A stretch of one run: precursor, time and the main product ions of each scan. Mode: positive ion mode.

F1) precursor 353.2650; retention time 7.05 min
295.2094, 70; 294.2147, 209
293.2069, 999; 277.1981, 54
276.2076, 66; 275.1928, 122
265.2756, 142; 264.2712, 345
207.1359, 63; 197.1153, 49
195.1447, 86; 184.0732, 593
183.1035, 57; 164.1165, 50
152.9953, 51; 151.1211, 113
139.1107, 45; 124.9987, 77
124.9655, 45; 121.0893, 47
95.0908, 66

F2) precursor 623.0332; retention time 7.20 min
623.0321, 999; 559.0344, 42
558.0147, 285; 541.0072, 106
540.0029, 865; 478.9972, 49
477.9913, 346; 476.9777, 45
475.9886, 211; 457.9857, 65
455.9881, 166; 415.9736, 160
414.9602, 44; 413.9766, 197
393.9699, 192; 371.9716, 42
353.9522, 59; 351.9573, 106
349.9621, 53; 333.9486, 68
331.9552, 90; 292.9197, 45
291.9406, 60; 290.9261, 45
289.9418, 90; 277.2139, 90
269.9388, 56; 125.9941, 65

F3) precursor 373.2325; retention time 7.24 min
373.2351, 999; 371.3040, 78
370.2933, 55; 351.1719, 102
345.2292, 42; 335.1653, 157
333.1552, 96; 332.1937, 80
332.1406, 48; 331.1911, 543
329.2380, 45; 326.2173, 42
284.0989, 45; 265.1439, 62
261.1784, 43; 135.1168, 44
123.1076, 44

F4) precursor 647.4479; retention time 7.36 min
647.4575, 110; 645.4288, 131
644.4254, 74; 361.2618, 149
351.2178, 108; 339.1837, 69
335.2020, 88; 333.2024, 129
319.2112, 62; 317.2035, 61
313.2163, 85; 294.2077, 90
293.2138, 420; 281.1397, 201
275.1958, 75; 263.1262, 314
252.1291, 127; 251.1260, 999
250.1136, 96; 247.1320, 118
234.1264, 89; 222.1206, 65
221.1156, 344; 209.1154, 174
207.1022, 142; 195.1031, 139
184.0723, 170; 151.1172, 63

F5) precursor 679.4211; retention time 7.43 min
679.4121, 999; 677.3682, 46
676.5124, 50; 475.3249, 35
413.1495, 31; 373.1343, 34
361.2652, 71; 352.2388, 39
351.2232, 83; 344.2174, 35
339.2927, 32; 339.1945, 34
325.2121, 35; 323.1920, 63
303.1190, 32; 296.1321, 35
275.1693, 35; 267.2661, 31
266.1131, 35; 255.1238, 34
248.1272, 52; 234.1004, 33
219.1774, 35; 184.0767, 104
173.0822, 31; 171.1109, 32
163.1129, 36; 135.0062, 43

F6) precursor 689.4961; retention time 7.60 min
689.4976, 999; 687.4807, 213
687.3876, 44; 686.4584, 36
669.4564, 18; 647.4492, 40
645.4370, 23; 409.2165, 23
393.2587, 47; 393.2097, 15
391.2467, 31; 378.2540, 39
377.2658, 237; 363.2786, 16
361.2633, 16; 353.2231, 26
351.2172, 18; 341.2112, 16
337.2303, 28; 336.2216, 60
335.2167, 294; 329.2361, 22
328.2295, 148; 327.2254, 200
317.2041, 23; 263.1222, 15
237.1449, 20; 184.0762, 112

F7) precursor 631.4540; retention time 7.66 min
631.4536, 803; 629.4361, 539
613.4384, 45; 612.4379, 62
611.4213, 183; 351.2147, 162
349.1925, 49; 337.2335, 41
336.2222, 76; 335.2169, 568
328.2304, 88; 327.2248, 378
321.2398, 86; 320.2251, 68
319.2218, 203; 318.2112, 54
317.2042, 271; 261.1465, 146
251.1231, 349; 248.1353, 139
247.1303, 999; 219.1313, 48
195.0992, 147; 175.1095, 54

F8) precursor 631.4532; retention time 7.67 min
631.4528, 554; 629.4364, 475
613.4380, 41; 612.4328, 83
611.4240, 163; 461.3228, 55
351.2149, 136; 349.2001, 46
337.2358, 40; 336.2184, 66
335.2181, 346; 333.2011, 75
328.2242, 58; 327.2229, 308
321.2396, 94; 320.2271, 43
319.2233, 155; 318.2081, 102
317.2112, 256; 261.1486, 69
251.1249, 388; 248.1367, 167
247.1290, 999; 219.1362, 54
195.1005, 129

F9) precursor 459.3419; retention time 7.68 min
459.3412, 999; 457.3519, 19
457.3002, 16; 457.2655, 23
418.2954, 73; 417.5028, 17
417.2955, 201; 399.2766, 19
184.0780, 22; 129.0846, 16

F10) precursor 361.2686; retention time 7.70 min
361.2655, 999; 359.2544, 227
359.1806, 28; 342.2715, 43
341.3034, 179; 341.2273, 27
321.2255, 29; 320.2205, 32
319.2227, 232; 317.2077, 73
317.1682, 36; 302.1807, 22
286.2704, 33; 285.2835, 56
267.2631, 64; 249.2508, 32
210.1276, 24; 184.0741, 44
177.1421, 21; 151.1483, 44
151.1350, 32; 137.1313, 58
123.1197, 32; 110.0810, 25
109.1016, 181; 97.1041, 86
96.0904, 22; 95.0875, 203

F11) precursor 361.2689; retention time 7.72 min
361.2675, 999; 359.2545, 144
341.3040, 63; 321.2299, 23
320.2343, 54; 319.2182, 233
317.2083, 40; 286.2736, 24
285.2773, 60; 264.2580, 26
264.1896, 21; 260.0216, 25
184.0728, 66; 149.1347, 43
143.0816, 26; 137.1319, 28
121.0975, 24; 111.1192, 40
111.0788, 23; 109.1071, 72
103.0723, 27; 97.1056, 40
95.0914, 59; 95.0562, 23

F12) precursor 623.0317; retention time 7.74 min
623.0311, 956; 559.0086, 102
558.0155, 366; 541.0057, 100
540.0069, 999; 539.8994, 56
495.9930, 51; 494.0113, 65
478.9879, 104; 477.9860, 375
477.9116, 57; 475.9954, 207
457.9677, 86; 455.9843, 192
415.9727, 135; 413.9724, 194
395.9654, 64; 393.9649, 250
353.9634, 64; 351.9565, 117
331.9501, 88; 292.9235, 56
291.9417, 81; 289.9421, 78
287.9519, 72; 269.9367, 55
184.0729, 54; 167.9989, 64

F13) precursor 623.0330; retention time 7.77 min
623.0362, 999; 559.0205, 60
558.0138, 450; 541.0063, 152
540.0040, 946; 478.9727, 115
477.9849, 431; 475.9886, 269
457.9870, 70; 455.9877, 258
455.9311, 54; 415.9730, 200
413.9728, 182; 395.9567, 56
393.9685, 219; 391.9720, 59
354.2430, 52; 353.9550, 123
353.2356, 184; 351.9552, 125
331.9547, 141; 329.9601, 70
291.9411, 113; 289.9433, 84
287.9491, 63; 247.9205, 52
204.9749, 72; 125.9934, 94

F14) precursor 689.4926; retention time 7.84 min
689.4941, 590; 687.4555, 192
686.4751, 55; 655.4449, 40
410.2519, 62; 409.2533, 180
391.2145, 44; 377.2603, 144
373.2003, 66; 359.2145, 55
335.2242, 182; 289.1782, 42
273.1113, 45; 237.1490, 62
235.1337, 42; 195.0989, 41
185.0776, 71; 184.0749, 999

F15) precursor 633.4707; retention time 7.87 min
633.4724, 999; 631.4503, 421
631.3292, 53; 630.4147, 70
614.4781, 59; 613.4471, 55
378.2632, 87; 353.2206, 56
352.2010, 74; 351.2145, 455
349.2000, 87; 335.2156, 210
333.2058, 54; 319.2225, 135
317.2065, 77; 264.2774, 101
261.1450, 84; 252.1297, 85
251.1281, 416; 248.1375, 185
247.1305, 568; 226.9653, 54
221.1158, 443; 195.0986, 287
193.1133, 114; 184.0760, 64
184.0560, 62; 175.1073, 87

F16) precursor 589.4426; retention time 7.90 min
589.4371, 999; 587.4267, 52
587.3796, 110; 587.3303, 41
571.4260, 30; 336.2244, 127
336.1741, 25; 335.2149, 392
319.2260, 26; 317.2077, 108
273.2130, 26; 249.2204, 26
235.2362, 25; 223.1407, 22
211.1366, 31; 209.1391, 25
205.1043, 23; 195.1254, 28
187.1516, 38; 184.0739, 49
171.0993, 24; 167.1467, 33
165.1283, 33; 163.1152, 31
153.1310, 25; 135.1167, 37
133.0907, 22; 119.0883, 23

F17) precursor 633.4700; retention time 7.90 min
633.4662, 999; 631.4546, 424
630.4420, 64; 630.3970, 42
614.4770, 41; 378.2563, 98
377.2311, 39; 352.2136, 117
351.2115, 370; 351.1596, 63
350.2033, 47; 336.2053, 40
335.2141, 176; 333.2002, 59
320.2243, 50; 319.2134, 73
317.2156, 45; 264.2718, 73
251.1249, 245; 249.1407, 76
248.1330, 111; 247.1310, 528
226.9514, 62; 221.1203, 275
219.1327, 50; 197.1061, 49
195.1002, 125; 158.9669, 41

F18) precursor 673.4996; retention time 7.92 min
673.4988, 750; 671.4735, 59
393.2231, 43; 378.2729, 77
378.2400, 54; 377.2630, 651
320.2318, 41; 319.2222, 167
184.0746, 999

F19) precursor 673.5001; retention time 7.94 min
673.5011, 999; 671.4752, 39
378.2665, 135; 377.2651, 534
335.2194, 50; 319.2217, 76
185.0800, 36; 184.0741, 648

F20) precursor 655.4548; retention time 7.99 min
655.4540, 999; 653.4442, 238
378.2444, 139; 376.2245, 77
376.2010, 89; 375.2128, 414
372.1669, 60; 362.2494, 84
359.2166, 76; 358.2005, 77
357.2018, 99; 355.1873, 113
355.1559, 115; 327.2251, 93
295.2288, 73; 284.2402, 60
275.1433, 62; 273.0993, 77
269.1009, 70; 263.2317, 69
244.9860, 60; 243.1019, 80
233.1474, 61; 181.1206, 94
159.1228, 61; 149.0958, 77
125.0035, 70; 109.0988, 59

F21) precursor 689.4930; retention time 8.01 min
689.4980, 510; 687.4789, 429
686.4656, 173; 589.3964, 177
517.3986, 130; 409.2527, 109
393.2588, 244; 377.2637, 275
359.2549, 95; 353.2310, 171
351.2094, 162; 335.2602, 100
335.2148, 134; 324.1810, 95
323.1811, 530; 317.2024, 109
305.1706, 114; 293.1714, 550
290.1781, 221; 289.1771, 949
251.1261, 177; 249.1436, 120
247.1320, 999; 237.1471, 425
209.1125, 137; 195.0977, 319
184.0710, 467; 179.1092, 131

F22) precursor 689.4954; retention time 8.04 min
689.4966, 426; 687.4819, 236
533.3801, 70; 517.3848, 99
409.2596, 129; 395.2667, 100
393.2521, 148; 377.2654, 100
361.2688, 83; 360.2649, 69
359.2538, 143; 353.2336, 92
351.2133, 109; 335.2142, 97
323.1826, 431; 303.1947, 88
293.1729, 306; 290.1713, 131
289.1736, 999; 261.1473, 69
251.1238, 138; 247.1295, 465
237.1426, 204; 223.1312, 76
209.1158, 255; 195.1009, 231
184.0734, 180; 175.1110, 111

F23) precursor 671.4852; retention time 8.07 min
671.4854, 999; 669.4721, 53
637.4376, 22; 629.4366, 36
395.2721, 31; 378.2675, 91
377.2618, 401; 357.2012, 48
335.2199, 49; 318.2087, 92
317.2070, 487; 184.0728, 102

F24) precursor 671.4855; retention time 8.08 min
671.4841, 999; 669.4724, 57
629.4393, 40; 378.2686, 90
377.2645, 413; 359.2515, 23
357.2003, 35; 335.2195, 38
318.2107, 83; 317.2070, 501
184.0741, 88

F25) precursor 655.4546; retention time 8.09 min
655.4547, 999; 653.4470, 181
653.3643, 49; 653.1937, 38
637.4204, 39; 637.3253, 45
519.2281, 38; 422.1999, 42
399.2077, 50; 377.2268, 90
377.1935, 92; 376.2165, 150
375.2126, 589; 375.0963, 45
373.1947, 43; 359.2108, 42
357.2003, 55; 349.1977, 52
341.2056, 44; 339.1759, 41
333.2097, 46; 317.1843, 39
217.0825, 40; 202.0551, 38
190.1210, 45; 147.1248, 44
139.1086, 49; 137.0759, 40

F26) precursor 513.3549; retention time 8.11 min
513.3533, 999; 511.3305, 51
472.3033, 95; 471.3054, 329
469.3534, 113; 427.3304, 49
283.2668, 81; 256.2644, 227
184.0800, 52; 142.9453, 56
134.1240, 50; 119.0879, 51
119.0703, 57

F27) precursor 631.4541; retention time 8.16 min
631.4542, 999; 629.4364, 163
515.3849, 24; 430.1030, 20
375.2188, 82; 357.2015, 39
353.2427, 23; 351.2018, 47
349.1941, 86; 333.2067, 23
319.2207, 21; 315.1847, 24
297.0766, 21; 295.2330, 24
285.0084, 21; 277.2200, 26
277.1913, 29; 264.2748, 26
248.1303, 20; 247.1349, 24
241.1957, 22; 226.9427, 31
207.0992, 57; 205.1145, 22
195.1063, 39; 195.0868, 35
179.1406, 27; 151.1146, 28

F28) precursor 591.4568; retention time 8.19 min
591.4540, 999; 589.4426, 167
573.4501, 30; 336.2212, 143
335.2174, 594; 317.2047, 125
195.1011, 28; 179.1458, 46
139.0795, 36

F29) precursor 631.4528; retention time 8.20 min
631.4549, 999; 629.4394, 140
629.3787, 106; 613.4564, 44
503.3513, 34; 424.8042, 26
377.2196, 48; 376.2273, 40
375.2059, 117; 357.1932, 70
356.0751, 27; 356.0346, 25
355.0693, 42; 351.2114, 69
349.1898, 64; 319.2093, 33
299.0537, 65; 298.9832, 32
277.2088, 65; 264.2654, 38
261.2179, 32; 251.1271, 30
249.0992, 36; 247.1360, 26
219.1009, 38; 207.0862, 40
195.0978, 53; 151.1108, 27

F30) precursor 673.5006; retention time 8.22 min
673.5002, 999; 671.4868, 769
671.3759, 70; 670.4774, 35
637.4521, 42; 631.4586, 31
629.4404, 38; 613.4380, 97
395.2793, 39; 378.2722, 106
377.2649, 423; 377.1921, 62
358.2030, 31; 357.1996, 131
339.1969, 47; 335.2166, 50
335.1925, 38; 319.2184, 104
318.2112, 71; 317.2092, 419
263.1614, 38; 237.1467, 38
184.0740, 316

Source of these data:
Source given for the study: animalia
Instrument: maXis
Preparation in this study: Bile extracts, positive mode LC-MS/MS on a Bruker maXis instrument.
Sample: method: positive mode LC-MS/MS, maXis; material: bile
Title: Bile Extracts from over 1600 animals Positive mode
